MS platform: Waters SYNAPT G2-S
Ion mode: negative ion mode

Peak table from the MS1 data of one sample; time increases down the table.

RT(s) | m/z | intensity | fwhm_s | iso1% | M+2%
380 | 352.857 | 2.2e2 | 19 | - | -
382 | 238.931 | 7.6e2 | 23 | - | -
382 | 487.225 | 3.2e2 | 8 | - | -
382 | 436.224 | 2.8e2 | 4 | - | -
382 | 265.106 | 2.5e2 | 15 | - | -
382 | 510.880 | 2.5e2 | 40 | - | -
382 | 243.123 | 2.4e2 | 4 | - | -
382 | 238.870 | 2.4e2 | 26 | - | -
382 | 145.086 | 2.3e2 | 10 | - | -
383 | 172.958 | 7.9e2 | 14 | - | -
383 | 360.239 | 4.8e2 | 4 | - | -
383 | 460.872 | 3.5e2 | 11 | - | -
383 | 138.019 | 2.4e2 | 5 | - | -
383 | 321.855 | 2.3e2 | 10 | - | -
384 | 245.042 | 3.1e2 | 12 | - | -
384 | 621.434 | 2.4e2 | 27 | - | -
384 | 213.056 | 2.2e2 | 9 | - | -
385 | 326.903 | 4.3e2 | 9 | - | -
386 | 290.949 | 4.2e2 | 31 | - | -
386 | 321.858 | 2.8e2 | 19 | - | -
386 | 285.076 | 2.6e2 | 8 | - | -
386 | 116.928 | 2.6e2 | 14 | - | -
387 | 515.286 | 1.2e3 | 9 | 34 | -
387 | 582.269 | 5.9e2 | 4 | - | -
387 | 534.843 | 3.8e2 | 25 | - | -
387 | 239.905 | 2.8e2 | 8 | - | -
387 | 347.186 | 2.1e2 | 9 | - | -
388 | 306.918 | 6.5e2 | 25 | - | -
388 | 398.903 | 3.9e2 | 12 | - | -
388 | 377.194 | 2.8e2 | 9 | - | -
388 | 388.908 | 2.3e2 | 10 | - | -
388 | 686.816 | 2.2e2 | 16 | - | -
388 | 176.960 | 2.1e2 | 17 | - | -
389 | 274.881 | 2.7e2 | 19 | - | -
389 | 311.934 | 2.6e2 | 22 | - | -
389 | 856.512 | 2.3e2 | 11 | - | -
390 | 208.960 | 3.0e2 | 23 | - | -
390 | 225.075 | 2.9e2 | 8 | - | -
390 | 287.056 | 2.4e2 | 17 | - | -
391 | 626.872 | 2.5e2 | 6 | - | -
391 | 254.918 | 2.5e2 | 8 | - | -
392 | 330.915 | 5.0e2 | 23 | - | -
392 | 162.955 | 2.6e2 | 11 | - | -
392 | 836.535 | 2.2e2 | 13 | - | -
394 | 431.164 | 2.5e2 | 8 | - | -
394 | 528.860 | 2.2e2 | 16 | - | -
394 | 512.857 | 2.1e2 | 18 | - | -
395 | 218.981 | 3.9e2 | 6 | - | -
396 | 834.522 | 6.3e2 | 9 | - | -
396 | 886.557 | 3.7e2 | 17 | - | -
396 | 323.222 | 3.1e2 | 13 | - | -
396 | 243.126 | 2.5e2 | 11 | - | -
396 | 230.956 | 2.3e2 | 8 | - | -
397 | 134.007 | 9.3e2 | 5 | - | -
397 | 283.024 | 5.5e2 | 22 | - | -
397 | 187.098 | 3.8e2 | 20 | - | -
397 | 512.268 | 3.2e2 | 7 | - | -
397 | 146.939 | 2.8e2 | 53 | - | -
397 | 232.914 | 2.8e2 | 5 | - | -
397 | 273.077 | 2.6e2 | 13 | - | -
397 | 159.103 | 2.4e2 | 18 | - | -
397 | 602.829 | 2.3e2 | 36 | - | -
397 | 160.893 | 2.2e2 | 41 | - | -
398 | 165.979 | 7.0e2 | 7 | - | -
398 | 512.850 | 3.3e2 | 16 | - | -
398 | 295.118 | 3.2e2 | 37 | - | -
398 | 375.163 | 2.4e2 | 8 | - | -
398 | 618.830 | 2.1e2 | 19 | - | -
399 | 309.101 | 4.7e2 | 4 | - | -
399 | 209.118 | 4.2e2 | 8 | - | -
399 | 333.170 | 3.9e2 | 14 | - | -
399 | 368.889 | 3.7e2 | 7 | - | -
399 | 444.867 | 3.6e2 | 32 | - | -
399 | 428.898 | 3.3e2 | 13 | - | -
399 | 295.116 | 2.6e2 | 10 | - | -
399 | 415.105 | 2.2e2 | 9 | - | -
400 | 253.050 | 7.7e2 | 8 | - | -
400 | 249.112 | 2.8e2 | 5 | - | -
400 | 347.220 | 2.4e2 | 23 | - | -
401 | 261.113 | 2.8e2 | 17 | - | -
401 | 298.120 | 2.7e2 | 18 | - | -
401 | 213.964 | 2.3e2 | 38 | - | -
401 | 156.895 | 2.1e2 | 9 | - | -
402 | 833.512 | 2.5e2 | 24 | - | -
402 | 159.894 | 2.5e2 | 5 | - | -
402 | 150.939 | 2.3e2 | 32 | - | -
403 | 239.090 | 1.4e3 | 10 | 21 | -
403 | 213.113 | 5.6e2 | 4 | - | -
403 | 395.205 | 3.3e2 | 11 | - | -
403 | 443.050 | 2.9e2 | 16 | - | -
403 | 301.061 | 2.7e2 | 12 | - | -
403 | 221.118 | 2.7e2 | 44 | - | -
403 | 281.138 | 2.7e2 | 14 | - | -
403 | 888.563 | 2.2e2 | 10 | - | -
403 | 684.211 | 2.1e2 | 15 | - | -
404 | 257.082 | 9.5e2 | 9 | - | -
404 | 193.085 | 5.3e2 | 10 | - | -
404 | 281.100 | 4.4e2 | 19 | - | -
404 | 255.053 | 3.6e2 | 14 | - | -
404 | 304.614 | 3.5e2 | 30 | - | -
404 | 596.842 | 2.8e2 | 8 | - | -
406 | 273.062 | 9.3e2 | 20 | - | -
406 | 289.121 | 2.7e2 | 10 | - | -
406 | 416.895 | 2.6e2 | 18 | - | -
407 | 375.066 | 4.5e2 | 12 | - | -
407 | 175.960 | 4.4e2 | 28 | - | -
407 | 284.268 | 3.7e2 | 17 | - | -
407 | 379.210 | 3.1e2 | 23 | - | -
407 | 228.892 | 2.4e2 | 22 | - | -
408 | 256.908 | 2.7e2 | 13 | - | -
408 | 300.910 | 2.4e2 | 17 | - | -
408 | 498.827 | 2.3e2 | 9 | - | -
408 | 342.300 | 2.3e2 | 10 | - | -
408 | 858.514 | 2.2e2 | 17 | - | -
408 | 164.925 | 2.2e2 | 9 | - | -
409 | 333.639 | 4.1e2 | 7 | - | -
409 | 255.113 | 3.7e2 | 14 | - | -
409 | 354.924 | 3.2e2 | 6 | - | -
409 | 433.184 | 2.7e2 | 27 | - | -
409 | 262.927 | 2.5e2 | 16 | - | -
409 | 313.108 | 2.1e2 | 13 | - | -
410 | 315.051 | 7.1e2 | 6 | - | -
410 | 466.889 | 3.6e2 | 23 | - | -
410 | 162.968 | 3.6e2 | 10 | - | -
410 | 534.874 | 3.5e2 | 16 | - | -
410 | 214.914 | 3.0e2 | 11 | - | -
410 | 299.055 | 2.9e2 | 8 | - | -
410 | 313.122 | 2.4e2 | 17 | - | -
410 | 176.960 | 2.4e2 | 18 | - | -
410 | 368.891 | 2.2e2 | 7 | - | -
411 | 291.082 | 1.3e3 | 3 | - | -
411 | 183.103 | 8.3e2 | 5 | - | -
411 | 359.070 | 7.4e2 | 3 | - | -
411 | 835.539 | 3.8e2 | 9 | - | -
411 | 544.260 | 2.4e2 | 16 | - | -
411 | 568.530 | 2.3e2 | 21 | - | -
412 | 388.912 | 2.9e2 | 20 | - | -
413 | 514.283 | 1.4e3 | 4 | 43 | -
413 | 395.207 | 3.3e2 | 21 | - | -
413 | 383.208 | 2.2e2 | 23 | - | -
414 | 288.617 | 4.4e2 | 9 | - | -
414 | 379.175 | 3.9e2 | 33 | - | -
414 | 367.213 | 3.1e2 | 32 | - | -
414 | 315.087 | 2.6e2 | 7 | - | -
414 | 301.129 | 2.6e2 | 13 | - | -
415 | 804.570 | 3.7e2 | 16 | - | -
415 | 796.523 | 3.1e2 | 16 | - | -
415 | 496.269 | 2.7e2 | 8 | - | -
415 | 263.129 | 2.7e2 | 14 | - | -
415 | 243.947 | 2.6e2 | 8 | - | -
415 | 136.937 | 2.2e2 | 24 | - | -
416 | 810.526 | 7.7e2 | 20 | - | -
416 | 254.905 | 3.3e2 | 5 | - | -
416 | 381.191 | 2.8e2 | 17 | - | -
416 | 339.869 | 2.7e2 | 20 | - | -
418 | 251.095 | 3.7e2 | 8 | - | -
418 | 745.551 | 3.0e2 | 7 | - | -
418 | 195.064 | 2.8e2 | 7 | - | -
418 | 160.976 | 2.7e2 | 12 | - | -
418 | 614.532 | 2.6e2 | 18 | - | -
418 | 258.917 | 2.5e2 | 23 | - | -
418 | 166.924 | 2.4e2 | 23 | - | -
419 | 861.543 | 4.2e2 | 17 | - | -
419 | 255.122 | 3.0e2 | 9 | - | -
419 | 239.903 | 2.5e2 | 10 | - | -
419 | 459.197 | 2.5e2 | 11 | - | -
419 | 160.892 | 2.3e2 | 7 | - | -
419 | 344.876 | 2.1e2 | 11 | - | -
419 | 213.014 | 2.1e2 | 7 | - | -
420 | 185.118 | 1.2e3 | 5 | - | -
420 | 289.610 | 5.1e2 | 8 | - | -
420 | 440.892 | 2.5e2 | 7 | - | -
420 | 178.052 | 2.4e2 | 13 | - | -
420 | 289.886 | 2.2e2 | 25 | - | -
421 | 225.113 | 2.9e2 | 30 | - | -
421 | 652.587 | 2.8e2 | 28 | - | -
421 | 485.217 | 2.8e2 | 17 | - | -
422 | 363.181 | 7.4e2 | 5 | - | -
422 | 279.124 | 4.1e2 | 28 | - | -
422 | 351.180 | 4.1e2 | 7 | - | -
422 | 227.128 | 2.8e2 | 10 | - | -
422 | 361.166 | 2.7e2 | 5 | - | -
422 | 241.105 | 2.5e2 | 4 | - | -
422 | 125.025 | 2.4e2 | 10 | - | -
422 | 352.859 | 2.2e2 | 11 | - | -
422 | 317.138 | 2.1e2 | 7 | - | -
423 | 239.090 | 1.2e3 | 5 | - | -
423 | 171.102 | 1.1e3 | 5 | - | -
423 | 235.100 | 6.3e2 | 4 | - | -
423 | 263.878 | 4.6e2 | 5 | - | -
423 | 617.231 | 4.1e2 | 12 | - | -
423 | 375.064 | 4.0e2 | 7 | - | -
423 | 836.545 | 4.0e2 | 7 | - | -
423 | 127.113 | 3.1e2 | 8 | - | -
423 | 744.552 | 3.0e2 | 16 | - | -
423 | 333.172 | 2.9e2 | 10 | - | -
423 | 213.964 | 2.9e2 | 13 | - | -
423 | 301.061 | 2.8e2 | 5 | - | -
424 | 273.077 | 1.1e3 | 16 | - | -
424 | 283.109 | 3.5e2 | 7 | - | -
